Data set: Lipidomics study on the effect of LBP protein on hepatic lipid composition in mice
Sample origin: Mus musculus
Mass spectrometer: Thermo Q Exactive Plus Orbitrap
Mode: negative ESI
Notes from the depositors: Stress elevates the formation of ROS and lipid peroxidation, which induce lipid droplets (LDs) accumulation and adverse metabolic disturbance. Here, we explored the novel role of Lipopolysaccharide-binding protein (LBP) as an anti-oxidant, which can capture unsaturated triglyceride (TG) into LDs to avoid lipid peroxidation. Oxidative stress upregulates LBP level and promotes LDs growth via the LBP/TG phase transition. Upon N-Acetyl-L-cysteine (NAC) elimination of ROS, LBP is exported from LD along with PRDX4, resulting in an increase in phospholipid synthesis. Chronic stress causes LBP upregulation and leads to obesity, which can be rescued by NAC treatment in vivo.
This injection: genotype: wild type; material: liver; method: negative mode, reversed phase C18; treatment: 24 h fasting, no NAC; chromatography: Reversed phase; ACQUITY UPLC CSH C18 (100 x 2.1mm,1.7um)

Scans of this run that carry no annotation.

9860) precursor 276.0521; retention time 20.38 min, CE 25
strong (>30%): 208.064
medium (5-30%): 181.896
weak (<5%): 81.616 84.460 88.687 98.267 187.741 228.668

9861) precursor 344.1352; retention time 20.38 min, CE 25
strong (>30%): 110.928 114.971 115.919 184.043 208.064 301.198 301.241 319.979

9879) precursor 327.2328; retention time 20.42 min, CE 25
strong (>30%): 75.008 283.243 301.219
medium (5-30%): 114.141 115.920 146.900 182.102 208.765 270.090

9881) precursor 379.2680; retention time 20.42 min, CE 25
strong (>30%): 174.957 301.215 333.334

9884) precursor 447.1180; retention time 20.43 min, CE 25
strong (>30%): 75.097 76.039 122.897 153.058 174.956

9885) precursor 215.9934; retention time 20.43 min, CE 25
strong (>30%): 215.993
weak (<5%): 125.872 144.008 157.862

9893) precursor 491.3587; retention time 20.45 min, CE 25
strong (>30%): 301.198 301.239
medium (5-30%): 75.048 126.874 216.785

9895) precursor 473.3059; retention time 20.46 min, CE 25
strong (>30%): 301.230 473.299
medium (5-30%): 84.220 112.775 126.227 159.376 251.643 343.430

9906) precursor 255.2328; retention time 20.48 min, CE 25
strong (>30%): 255.233
weak (<5%): 186.930

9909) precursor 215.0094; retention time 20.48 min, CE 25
strong (>30%): 215.009
weak (<5%): 214.961 214.970 215.059 215.127

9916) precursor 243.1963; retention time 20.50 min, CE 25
strong (>30%): 174.955 243.198
medium (5-30%): 110.024 115.920 146.960 225.149

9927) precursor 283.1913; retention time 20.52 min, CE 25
strong (>30%): 283.194
medium (5-30%): 215.008 221.190 239.199 265.180

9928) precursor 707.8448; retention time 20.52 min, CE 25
strong (>30%): 231.932 299.920 367.907
medium (5-30%): 112.985 141.016 325.783 435.897 507.394 516.175 574.672 668.906

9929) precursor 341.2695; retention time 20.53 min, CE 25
strong (>30%): 75.008 115.920 222.838 239.043 297.243
medium (5-30%): 89.023 113.024 157.128 158.975 281.086 283.264 301.210 313.232

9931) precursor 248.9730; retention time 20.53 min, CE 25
strong (>30%): 248.973
medium (5-30%): 112.985
weak (<5%): 154.973

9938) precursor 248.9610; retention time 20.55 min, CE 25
strong (>30%): 112.985
weak (<5%): 154.973

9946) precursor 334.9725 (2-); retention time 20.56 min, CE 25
strong (>30%): 265.049 301.232 334.976
medium (5-30%): 76.550 110.943 112.985 128.275 154.932 198.922 283.999 293.613 294.995 459.420 652.821 668.457

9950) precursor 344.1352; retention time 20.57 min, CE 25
strong (>30%): 85.018 107.080 208.065 271.902 301.222 332.091

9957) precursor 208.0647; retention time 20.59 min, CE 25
strong (>30%): 208.064
weak (<5%): 85.049 93.089 164.070 164.107 164.895 187.001

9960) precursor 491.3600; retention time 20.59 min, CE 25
strong (>30%): 110.938 111.989 301.210 407.183

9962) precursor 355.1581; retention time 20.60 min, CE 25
strong (>30%): 116.927 355.156
medium (5-30%): 77.666 80.548 87.655 98.271 156.721 200.657 263.351

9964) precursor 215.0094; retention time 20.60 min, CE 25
strong (>30%): 215.009
weak (<5%): 214.961 214.970 215.059 215.128

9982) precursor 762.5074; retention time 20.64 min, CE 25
strong (>30%): 112.984 255.232 283.243 327.231 762.515
medium (5-30%): 97.972 108.107 126.831 139.916 167.206

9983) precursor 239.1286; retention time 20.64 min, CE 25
strong (>30%): 102.956 195.138 206.942 239.129
medium (5-30%): 164.895 177.128 195.102 195.175 227.280

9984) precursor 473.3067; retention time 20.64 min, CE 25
strong (>30%): 473.306
medium (5-30%): 77.440 121.602 128.913 170.328 236.355 236.627 457.605

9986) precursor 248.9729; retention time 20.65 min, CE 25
strong (>30%): 112.985 248.973

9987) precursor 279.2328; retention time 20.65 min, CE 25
strong (>30%): 279.233
medium (5-30%): 279.161
weak (<5%): 279.125 279.204

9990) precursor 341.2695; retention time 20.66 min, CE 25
strong (>30%): 75.007 283.266 297.243 301.241
medium (5-30%): 92.956 153.884 301.202

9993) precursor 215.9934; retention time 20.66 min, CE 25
strong (>30%): 215.993
weak (<5%): 144.008

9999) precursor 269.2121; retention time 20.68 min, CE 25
strong (>30%): 269.212
weak (<5%): 225.222

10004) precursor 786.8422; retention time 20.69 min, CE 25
strong (>30%): 110.938 142.011 227.142 242.944 301.203 301.237 410.789

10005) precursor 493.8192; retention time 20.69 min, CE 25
strong (>30%): 89.076 125.073 301.200 301.233 401.810

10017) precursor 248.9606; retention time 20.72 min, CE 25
strong (>30%): 112.985

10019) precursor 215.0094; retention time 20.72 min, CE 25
strong (>30%): 215.009
weak (<5%): 214.960 215.048 215.058 215.128

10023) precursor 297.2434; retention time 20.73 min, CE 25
strong (>30%): 297.243
medium (5-30%): 160.976

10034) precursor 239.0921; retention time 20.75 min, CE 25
strong (>30%): 102.956 195.102 195.138 206.943 239.094
medium (5-30%): 99.037 150.920 190.072 216.956 220.818

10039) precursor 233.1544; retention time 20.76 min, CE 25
strong (>30%): 233.154
medium (5-30%): 100.925 116.920 145.922 159.066 176.941 188.943
weak (<5%): 97.065 99.925 101.925 114.007 115.920 117.927 144.951 187.935 189.055 200.940

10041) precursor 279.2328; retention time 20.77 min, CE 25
strong (>30%): 279.233
weak (<5%): 185.100

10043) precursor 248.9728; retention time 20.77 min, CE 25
strong (>30%): 112.985 248.973

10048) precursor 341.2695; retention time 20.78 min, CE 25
strong (>30%): 75.008 283.264 297.243 301.223
medium (5-30%): 166.003
